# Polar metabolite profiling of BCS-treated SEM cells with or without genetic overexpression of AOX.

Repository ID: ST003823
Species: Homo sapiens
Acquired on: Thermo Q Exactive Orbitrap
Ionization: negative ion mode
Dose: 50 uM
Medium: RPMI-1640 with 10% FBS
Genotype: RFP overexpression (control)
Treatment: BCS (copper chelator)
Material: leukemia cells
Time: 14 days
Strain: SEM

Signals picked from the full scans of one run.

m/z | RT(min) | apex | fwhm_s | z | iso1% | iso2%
111.009 | 10.12 | 3.4e6 | 24 | - | - | -
99.009 | 10.12 | 2.7e6 | 16 | - | - | -
94.981 | 10.14 | 3.5e6 | 140 | - | - | -
91.022 | 10.17 | 2.2e6 | 34 | - | - | -
606.075 | 10.19 | 2.3e6 | 11 | - | - | -
163.025 | 10.34 | 3.8e6 | 12 | 1 | 6 | -
207.015 | 10.34 | 3.2e6 | 11 | 1 | 6 | -
75.009 | 10.34 | 3.1e6 | 14 | 1 | 2 | -
145.014 | 10.34 | 1.8e6 | 27 | - | - | -
394.965 | 10.37 | 7.8e6 | 3 | 1 | 14 | 9
394.966 | 10.44 | 5.1e7 | 3 | 1 | 18 | 10
306.985 | 10.44 | 4.9e6 | 3 | 1 | 14 | 8
257.981 | 10.44 | 4.0e6 | 3 | - | - | -
364.991 | 10.44 | 1.7e6 | 3 | 1 | 17 | -
394.965 | 10.57 | 7.0e6 | 3 | 1 | 17 | 9
173.009 | 10.60 | 1.9e6 | 23 | 1 | 8 | -
128.035 | 10.60 | 1.3e6 | 14 | - | - | -
111.009 | 10.62 | 1.5e6 | 26 | - | - | -
179.056 | 10.65 | 1.7e7 | 12 | 1 | 7 | 1
321.063 | 10.65 | 1.6e6 | 7 | 1 | 12 | -
133.014 | 10.67 | 2.2e7 | 12 | 1 | 5 | -
115.004 | 10.67 | 2.6e6 | 9 | 1 | 4 | -
394.966 | 10.87 | 1.4e8 | 3 | 1 | 18 | 10
257.981 | 10.87 | 1.5e7 | 3 | - | - | -
306.985 | 10.87 | 1.3e7 | 3 | 1 | 15 | -
259.984 | 10.87 | 2.4e6 | 3 | - | - | -
364.991 | 10.87 | 1.9e6 | 3 | 1 | 17 | -
602.988 | 10.87 | 1.5e6 | 3 | - | - | -
91.022 | 10.88 | 2.3e6 | 11 | - | - | -
437.019 | 10.92 | 1.5e6 | 10 | 1 | 12 | 4
135.030 | 10.95 | 7.4e7 | 17 | 1 | 0 | -
423.023 | 10.95 | 5.1e7 | 13 | 1 | 14 | 4
207.015 | 10.95 | 1.7e7 | 15 | 1 | 7 | -
422.027 | 10.95 | 1.2e7 | 13 | - | - | -
136.033 | 10.95 | 3.2e6 | 14 | - | - | -
505.988 | 11.06 | 9.3e6 | 14 | 1 | 12 | -
527.957 | 11.06 | 2.6e6 | 12 | 1 | 28 | 16
91.022 | 11.06 | 2.2e6 | 6 | - | - | -
565.049 | 11.06 | 1.7e6 | 11 | - | - | -
263.475 | 11.06 | 1.6e6 | 12 | - | - | -
132.030 | 11.21 | 1.5e7 | 11 | 1 | 5 | 1
175.036 | 11.21 | 1.4e7 | 11 | - | - | -
88.988 | 11.62 | 1.8e6 | 6 | - | - | -
209.030 | 11.67 | 2.9e6 | 15 | - | - | -
165.041 | 11.69 | 6.1e6 | 17 | - | - | -
88.988 | 11.77 | 1.6e7 | 12 | 1 | 2 | -
288.950 | 11.80 | 1.5e6 | 12 | - | - | -
96.960 | 11.97 | 1.4e6 | 9 | - | - | -
154.014 | 12.05 | 2.4e6 | 12 | - | - | -
191.020 | 12.13 | 4.6e6 | 12 | 1 | 6 | -
91.022 | 12.13 | 2.4e6 | 92 | - | - | -
106.996 | 12.18 | 3.3e6 | 6 | - | - | -
199.982 | 12.28 | 2.5e7 | 15 | - | - | -
213.982 | 12.28 | 5.4e6 | 17 | 1 | 7 | 5
155.993 | 12.28 | 4.3e6 | 18 | - | - | -
197.977 | 12.28 | 3.8e6 | 14 | - | - | -
197.913 | 12.28 | 1.7e6 | 6 | - | - | -
110.991 | 12.28 | 1.5e6 | 15 | - | - | -
197.987 | 12.31 | 5.4e8 | 15 | 1 | 7 | 1
153.997 | 12.31 | 9.9e7 | 15 | 1 | 6 | -
123.999 | 12.31 | 1.3e7 | 15 | - | - | -
106.996 | 12.31 | 8.5e6 | 8 | 1 | 9 | 7
151.994 | 12.31 | 2.9e6 | 17 | - | - | -
108.004 | 12.31 | 2.8e6 | 9 | - | - | -
418.963 | 12.31 | 1.4e6 | 14 | 1 | 17 | 9
152.989 | 12.33 | 6.0e6 | 15 | - | - | -
197.994 | 12.33 | 2.9e6 | 14 | - | - | -
122.991 | 12.33 | 2.8e6 | 14 | - | - | -
169.992 | 12.33 | 2.2e6 | 24 | - | - | -
200.986 | 12.33 | 2.0e6 | 15 | - | - | -
197.999 | 12.33 | 1.4e6 | 15 | - | - | -
198.062 | 12.36 | 1.5e6 | 9 | - | - | -
304.079 | 12.43 | 4.3e6 | 9 | 1 | 13 | -
173.009 | 12.46 | 2.2e6 | 12 | - | - | -
94.981 | 12.48 | 2.3e6 | 80 | - | - | -
129.019 | 12.48 | 2.2e6 | 15 | - | - | -
216.015 | 12.82 | 1.4e6 | 22 | - | - | -
91.022 | 12.87 | 2.3e6 | 33 | - | - | -
91.022 | 13.36 | 2.3e6 | 6 | - | - | -
320.063 | 13.65 | 2.1e6 | 9 | 1 | 13 | 2
91.022 | 13.65 | 2.1e6 | 5 | - | - | -
91.022 | 14.03 | 2.2e6 | 17 | - | - | -
173.104 | 14.08 | 2.0e6 | 20 | 1 | 7 | -
94.981 | 14.16 | 2.2e6 | 34 | - | - | -
91.022 | 14.55 | 2.2e6 | 23 | - | - | -
91.022 | 14.68 | 1.9e6 | 5 | - | - | -
91.022 | 14.83 | 2.1e6 | 9 | - | - | -
91.022 | 15.09 | 1.9e6 | 19 | - | - | -
94.981 | 15.25 | 2.1e6 | 78 | - | - | -
410.960 | 15.27 | 5.4e6 | 17 | - | - | -
91.022 | 15.48 | 1.8e6 | 8 | - | - | -
91.022 | 15.56 | 2.1e6 | 14 | - | - | -
94.981 | 16.05 | 2.1e6 | 33 | - | - | -
91.022 | 16.16 | 2.0e6 | 12 | - | - | -
94.981 | 16.29 | 2.0e6 | 16 | - | - | -
91.022 | 16.29 | 1.7e6 | 8 | - | - | -
91.022 | 16.36 | 1.7e6 | 5 | - | - | -
91.022 | 16.49 | 2.0e6 | 16 | - | - | -
91.022 | 16.81 | 1.9e6 | 14 | - | - | -
91.022 | 17.25 | 2.1e6 | 31 | - | - | -
94.981 | 17.74 | 2.2e6 | 71 | - | - | -
314.900 | 17.89 | 1.5e6 | 20 | - | - | -
295.907 | 17.93 | 1.4e6 | 26 | - | - | -
228.932 | 17.93 | 6.8e7 | 28 | - | - | -
506.832 | 17.93 | 1.4e7 | 22 | - | - | -
166.957 | 17.93 | 1.0e7 | 34 | - | - | -
546.824 | 17.93 | 7.7e6 | 22 | 1 | 8 | -
270.942 | 17.93 | 2.8e6 | 28 | - | - | -
145.983 | 17.93 | 1.6e6 | 34 | - | - | -
612.799 | 17.95 | 1.3e7 | 22 | - | - | -
312.914 | 17.95 | 1.9e6 | 28 | 1 | 5 | -
400.868 | 17.96 | 4.6e7 | 23 | - | - | -
347.886 | 17.96 | 1.5e7 | 22 | 1 | 5 | -
367.882 | 17.96 | 1.3e7 | 22 | - | - | -
100.985 | 17.96 | 9.4e6 | 34 | - | - | -
718.764 | 17.96 | 6.0e6 | 21 | - | - | -
665.780 | 17.96 | 3.4e6 | 18 | 1 | 10 | -
559.815 | 17.96 | 3.1e6 | 19 | - | - | -
738.759 | 17.96 | 3.0e6 | 19 | 1 | 12 | -
685.779 | 17.96 | 2.9e6 | 18 | 1 | 11 | -
204.971 | 17.96 | 2.5e6 | 31 | - | - | -
771.748 | 17.96 | 2.4e6 | 21 | - | - | -
376.907 | 17.96 | 2.2e6 | 23 | - | - | -
791.744 | 17.96 | 2.2e6 | 18 | - | - | -
416.899 | 17.96 | 1.8e6 | 22 | 1 | 10 | -
844.728 | 17.96 | 1.8e6 | 21 | - | - | -
579.811 | 17.96 | 1.5e6 | 18 | 1 | 10 | -
294.903 | 17.98 | 4.2e7 | 25 | - | - | -
440.860 | 17.98 | 2.1e7 | 23 | - | - | -
632.795 | 17.98 | 3.1e6 | 19 | 1 | 10 | -
348.387 | 17.98 | 1.4e6 | 22 | 2 | 52 | -
162.960 | 17.98 | 5.8e7 | 31 | - | - | -
334.896 | 17.98 | 4.2e7 | 25 | - | - | -
188.939 | 17.98 | 3.5e7 | 31 | - | - | -
122.967 | 17.98 | 3.2e7 | 32 | - | - | -
268.924 | 17.98 | 1.2e7 | 26 | - | - | -
824.729 | 17.98 | 9.2e6 | 21 | 1 | 12 | 5
930.693 | 17.98 | 4.4e6 | 21 | - | - | -
401.871 | 17.98 | 2.3e6 | 22 | 1 | 38 | -
206.950 | 17.98 | 2.2e6 | 31 | - | - | -
652.791 | 17.98 | 2.1e6 | 21 | 1 | 17 | -
229.935 | 17.98 | 1.7e6 | 26 | - | - | -
140.978 | 18.01 | 2.2e6 | 35 | - | - | -
94.980 | 18.01 | 2.1e6 | 9 | - | - | -
184.968 | 18.01 | 1.8e6 | 35 | - | - | -
335.899 | 18.01 | 1.6e6 | 23 | - | - | -
310.935 | 18.03 | 2.4e6 | 26 | - | - | -
91.022 | 18.35 | 2.5e6 | 20 | - | - | -
310.878 | 18.37 | 1.8e6 | 10 | 1 | 3 | 7
244.906 | 18.38 | 2.7e6 | 9 | - | - | -
204.913 | 18.40 | 3.6e6 | 12 | - | - | -
138.941 | 18.43 | 2.1e6 | 18 | - | - | -
220.887 | 18.51 | 3.1e6 | 15 | 1 | 2 | -
116.959 | 18.53 | 4.9e6 | 26 | - | - | -
91.022 | 18.53 | 2.1e6 | 6 | - | - | -
162.960 | 18.58 | 1.4e6 | 5 | - | - | -
236.861 | 18.61 | 2.4e6 | 18 | - | - | -
160.949 | 18.64 | 1.5e6 | 26 | 1 | 2 | -
72.970 | 18.64 | 1.5e6 | 26 | - | - | -
91.022 | 19.31 | 1.9e6 | 8 | - | - | -
94.981 | 19.34 | 1.6e6 | 27 | - | - | -
